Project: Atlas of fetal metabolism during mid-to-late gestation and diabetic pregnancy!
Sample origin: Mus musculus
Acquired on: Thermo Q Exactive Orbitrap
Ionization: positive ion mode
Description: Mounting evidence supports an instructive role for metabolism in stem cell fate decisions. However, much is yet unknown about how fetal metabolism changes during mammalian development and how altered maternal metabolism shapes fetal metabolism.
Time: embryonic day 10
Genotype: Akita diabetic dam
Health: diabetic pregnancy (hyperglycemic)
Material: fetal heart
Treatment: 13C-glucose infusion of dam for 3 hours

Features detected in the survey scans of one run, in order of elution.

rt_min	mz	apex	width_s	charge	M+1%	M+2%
15.43	264.9339	6.9e3	35	-	-	-
15.43	280.9118	6.8e3	32	-	-	-
15.43	228.9104	6.3e3	28	-	-	-
15.43	528.8307	6.2e3	28	-	-	-
15.43	490.8707	5.5e3	14	-	-	-
15.43	384.8803	5.0e3	21	-	-	-
15.43	326.8521	4.9e3	21	-	-	-
15.43	324.8605	4.8e3	24	-	-	-
15.49	292.9087	9.4e4	17	1	12	12
15.49	358.8806	5.6e4	17	-	-	-
15.49	308.8863	4.7e4	21	-	-	-
15.49	398.8733	4.2e4	17	-	-	-
15.49	166.0466	3.3e4	205	-	-	-
15.49	374.8578	3.3e4	20	-	-	-
15.49	226.9049	3.3e4	27	-	-	-
15.49	212.1298	2.4e4	55	-	-	-
15.49	530.8154	2.4e4	14	-	-	-
15.49	266.8974	2.4e4	20	-	-	-
15.49	414.8504	2.3e4	17	-	-	-
15.49	546.7941	1.5e4	17	-	-	-
15.49	480.8216	1.4e4	17	-	-	-
15.49	402.0163	1.3e4	24	-	-	-
15.49	352.8762	1.1e4	17	-	-	-
15.49	356.8564	9.4e3	21	-	-	-
15.49	248.9127	8.2e3	28	-	-	-
15.49	284.9203	8.2e3	21	-	-	-
15.49	270.8945	7.5e3	21	-	-	-
15.55	464.8455	3.8e4	17	-	-	-
15.55	182.0241	2.1e4	143	-	-	-
15.55	570.8107	1.8e4	13	-	-	-
15.55	444.8518	1.3e4	13	-	-	-
15.55	360.8776	7.3e3	14	-	-	-
15.55	163.0298	6.6e3	76	-	-	-
15.55	484.8438	6.4e3	17	-	-	-
15.65	142.0059	2.3e4	109	-	-	-
15.71	128.9921	1.0e5	13	-	-	-
15.71	875.7773	2.4e4	23	-	-	-
15.71	70.3157	1.4e4	23	-	-	-
15.77	128.9688	2.1e5	26	-	-	-
15.77	105.0429	1.1e5	13	-	-	-
